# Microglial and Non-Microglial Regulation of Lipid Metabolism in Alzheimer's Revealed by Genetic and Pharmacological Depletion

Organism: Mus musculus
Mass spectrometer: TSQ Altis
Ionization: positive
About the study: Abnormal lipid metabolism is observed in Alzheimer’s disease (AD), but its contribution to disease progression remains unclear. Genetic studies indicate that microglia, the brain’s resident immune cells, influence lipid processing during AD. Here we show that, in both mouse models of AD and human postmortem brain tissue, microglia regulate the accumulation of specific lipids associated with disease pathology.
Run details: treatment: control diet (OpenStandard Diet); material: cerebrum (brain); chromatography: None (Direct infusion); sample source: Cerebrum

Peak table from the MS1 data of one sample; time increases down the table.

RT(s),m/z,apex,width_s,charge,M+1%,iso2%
409,851.4,2.2e5,13,-,-,-
409,981.5,2.1e5,19,-,-,-
410,884.5,3.3e5,6,-,-,-
410,955.6,2.7e5,8,-,-,-
410,948.9,2.6e5,9,-,-,-
410,609.6,2.6e5,9,-,-,-
410,902.9,2.5e5,8,-,-,-
410,607.3,2.1e5,14,-,-,-
410,855.0,1.5e5,6,-,-,-
410,674.4,5.5e5,7,-,-,-
410,657.8,3.0e5,17,-,-,-
410,875.0,2.8e5,6,-,-,-
410,627.0,2.7e5,4,-,-,-
410,911.3,2.3e5,3,-,-,-
411,748.1,4.1e5,5,-,-,-
411,970.6,2.1e5,6,-,-,-
411,651.0,1.8e5,10,-,-,-
412,657.2,2.8e5,6,-,-,-
413,698.0,2.5e5,7,-,-,-
413,974.5,2.3e5,14,-,-,-
413,987.2,2.1e5,20,-,-,-
414,878.0,2.2e5,8,-,-,-
414,977.2,2.2e5,6,-,-,-
414,939.8,3.6e5,25,-,-,-
414,844.2,2.3e5,5,-,-,-
414,619.8,2.1e5,4,-,-,-
415,824.8,3.4e5,9,-,-,-
415,903.9,2.7e5,6,-,-,-
